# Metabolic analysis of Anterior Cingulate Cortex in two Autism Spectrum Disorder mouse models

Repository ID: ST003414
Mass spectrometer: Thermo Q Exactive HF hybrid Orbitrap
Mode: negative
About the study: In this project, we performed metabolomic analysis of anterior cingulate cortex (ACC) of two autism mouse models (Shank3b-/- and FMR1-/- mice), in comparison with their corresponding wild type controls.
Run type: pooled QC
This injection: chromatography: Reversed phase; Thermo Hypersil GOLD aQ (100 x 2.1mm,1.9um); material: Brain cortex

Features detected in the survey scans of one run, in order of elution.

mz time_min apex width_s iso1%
115.944 13.14 3.1e5 4 -
115.897 13.14 2.1e5 2 -
160.973 13.14 1.2e5 4 -
123.012 13.14 1.3e5 20 -
349.056 13.14 1.1e5 99 -
355.196 13.15 2.3e5 14 -
316.075 13.15 1.1e5 4 -
297.048 13.16 8.5e5 4 -
239.060 13.16 1.6e5 5 -
337.239 13.16 1.2e5 8 -
298.047 13.16 1.5e5 5 -
299.044 13.16 1.2e5 4 -
115.899 13.17 3.0e5 2 -
223.028 13.17 9.7e4 6 -
308.041 13.18 2.1e5 108 -
383.221 13.18 1.9e5 12 -
195.140 13.18 9.5e4 4 -
285.208 13.18 3.8e5 5 19
249.150 13.18 1.1e5 4 -
288.035 13.20 1.3e5 109 -
336.227 13.20 1.1e5 5 -
381.074 13.20 1.1e5 2 -
264.034 13.20 5.6e5 116 -
311.133 13.20 1.9e5 4 -
331.046 13.20 9.2e4 104 -
304.053 13.21 4.0e5 113 -
498.291 13.21 2.2e5 3 29
385.316 13.22 1.1e5 6 -
115.944 13.22 3.1e5 5 -
292.229 13.23 3.3e5 14 -
309.208 13.23 1.1e5 5 -
243.197 13.23 4.6e5 3 15
384.313 13.23 4.0e5 6 -
287.224 13.23 1.2e5 4 -
381.237 13.24 1.2e5 4 -
259.050 13.24 1.2e5 167 -
431.245 13.24 9.4e4 4 -
159.045 13.25 1.6e5 99 -
115.943 13.26 2.7e5 4 -
320.061 13.26 2.5e5 106 -
381.074 13.26 1.1e5 5 -
197.155 13.27 5.7e5 5 12
269.213 13.28 1.2e6 4 16
307.042 13.28 8.2e5 115 -
448.065 13.28 1.2e5 4 -
225.008 13.28 9.0e4 5 -
305.050 13.28 9.6e5 115 -
447.065 13.28 2.5e5 4 -
189.079 13.28 1.4e5 93 -
160.899 13.28 1.2e5 22 -
448.308 13.28 2.8e5 3 28
381.082 13.28 1.3e5 9 -
321.058 13.29 1.5e5 103 -
372.276 13.30 4.5e5 5 22
312.255 13.30 9.9e4 5 -
350.053 13.30 1.3e5 98 -
374.292 13.31 5.0e5 4 22
255.197 13.31 2.4e5 4 -
287.039 13.31 9.9e4 107 -
289.032 13.31 8.9e4 108 -
381.354 13.32 1.2e5 6 -
293.213 13.32 9.3e5 4 22
325.169 13.32 9.0e4 4 -
352.250 13.33 3.0e5 6 27
345.151 13.33 2.0e5 3 24
247.171 13.34 1.3e5 5 -
160.901 13.34 1.0e5 4 -
131.014 13.34 9.2e5 253 -
115.898 13.34 2.7e5 2 14
115.924 13.34 2.7e5 3 -
296.224 13.34 1.7e5 13 -
115.916 13.34 1.3e5 7 -
145.030 13.35 4.2e5 232 -
160.974 13.35 1.2e5 8 -
386.329 13.36 1.8e5 6 -
303.057 13.36 1.0e5 105 -
229.182 13.36 2.6e5 4 -
330.208 13.36 8.6e4 2 -
297.208 13.37 9.9e4 25 -
325.239 13.37 8.9e4 6 -
115.898 13.38 3.0e5 6 -
123.012 13.38 1.9e5 13 -
279.197 13.38 1.4e5 6 -
320.232 13.38 1.2e5 5 -
221.024 13.38 9.5e5 217 -
335.192 13.38 1.4e5 5 -
279.046 13.39 9.9e4 109 -
332.043 13.40 1.1e5 108 -
241.182 13.40 9.8e5 4 17
285.208 13.40 8.3e5 4 18
115.943 13.40 3.0e5 8 -
401.303 13.42 1.5e5 4 23
256.193 13.42 1.3e5 3 -
341.213 13.42 8.7e5 3 22
260.046 13.42 5.6e5 189 -
319.065 13.43 1.7e5 108 -
283.138 13.43 1.4e5 4 -
391.287 13.43 1.0e5 3 -
287.224 13.43 6.7e5 4 20
160.901 13.43 1.1e5 10 -
271.229 13.44 6.7e5 4 20
335.224 13.44 6.2e5 4 21
237.042 13.44 1.1e5 96 -
281.213 13.44 8.3e4 6 -
257.213 13.45 1.0e5 3 -
293.213 13.46 6.3e5 6 23
267.197 13.46 2.1e5 5 20
165.036 13.46 1.3e5 106 -
223.171 13.47 1.1e5 4 -
445.261 13.48 1.2e5 4 35
115.917 13.48 1.1e5 6 -
363.255 13.48 9.6e4 5 -
291.197 13.48 9.4e4 4 -
285.957 13.48 8.9e4 134 -
163.040 13.49 5.6e5 228 -
307.229 13.49 1.4e5 4 -
383.221 13.49 3.1e5 7 -
243.197 13.50 1.1e6 4 14
333.154 13.51 8.6e4 7 -
363.235 13.51 1.4e5 4 -
255.197 13.52 3.1e5 4 16
301.218 13.52 1.9e5 4 -
381.354 13.52 1.6e5 10 -
381.085 13.53 1.9e5 10 -
391.287 13.53 3.1e5 4 27
367.163 13.53 1.6e5 9 -
492.275 13.54 1.0e5 5 -
271.229 13.55 7.3e5 3 17
223.029 13.56 2.2e5 6 -
318.217 13.56 1.4e5 7 -
115.899 13.57 3.1e5 13 -
333.208 13.57 2.1e5 5 27
299.027 13.58 1.4e5 6 -
287.223 13.58 1.0e5 6 -
293.180 13.59 2.2e5 3 -
348.276 13.59 2.0e5 6 22
325.149 13.59 1.1e5 4 -
447.066 13.59 9.4e4 7 -
494.291 13.60 1.9e5 5 27
342.266 13.60 1.4e5 7 -
381.072 13.60 1.3e5 2 -
160.972 13.60 1.2e5 11 -
296.260 13.61 9.5e5 7 -
291.164 13.61 3.7e5 3 -
496.112 13.61 2.0e5 5 36
396.186 13.61 1.1e5 7 -
381.086 13.62 2.0e5 2 -
359.223 13.63 1.5e5 5 -
247.171 13.63 8.9e4 4 -
221.155 13.64 2.5e5 5 -
429.277 13.64 2.0e5 4 26
443.066 13.64 1.0e5 66 -
223.171 13.64 4.8e5 4 14
381.237 13.64 2.0e5 15 -
257.213 13.65 2.2e5 4 -
361.206 13.65 1.0e5 7 -
283.229 13.66 7.5e5 3 20
363.236 13.66 4.4e5 3 19
123.012 13.66 2.9e5 17 -
419.154 13.66 2.4e5 3 28
301.218 13.66 1.7e5 4 26
309.175 13.66 1.1e5 3 -
115.944 13.67 3.1e5 15 -
471.336 13.67 1.6e5 6 36
401.232 13.67 1.5e5 3 -
362.239 13.67 1.2e5 3 -
381.347 13.67 2.6e5 2 -
310.240 13.67 2.1e5 19 19
315.197 13.67 9.7e4 5 -
317.213 13.69 5.5e5 4 18
381.074 13.69 2.3e5 2 -
381.087 13.69 2.0e5 2 -
267.197 13.71 4.7e5 4 17
235.171 13.71 2.1e5 4 -
395.155 13.71 8.9e4 4 -
115.899 13.72 3.3e5 8 -
160.899 13.72 1.2e5 16 -
431.245 13.72 1.1e5 3 -
321.244 13.73 3.7e5 4 29
196.027 13.73 3.1e5 120 -
299.224 13.73 1.9e5 7 -
115.916 13.73 1.6e5 9 -
160.930 13.73 8.9e4 9 -
281.174 13.73 4.2e5 4 13
211.171 13.74 5.3e5 9 12
381.191 13.74 2.7e5 22 -
305.196 13.74 2.5e5 4 -
287.224 13.74 2.0e5 4 -
375.133 13.74 2.0e5 4 -
376.131 13.74 1.8e5 3 -
261.188 13.74 1.7e5 4 -
299.096 13.74 1.4e5 3 -
496.438 13.75 1.3e5 2 -
304.199 13.75 1.2e5 3 -
237.187 13.76 6.3e5 4 16
166.041 13.76 4.5e5 4 -
149.010 13.76 3.6e5 5 -
383.221 13.77 6.1e5 9 -
363.080 13.77 2.6e5 3 -
347.152 13.77 1.5e5 3 -
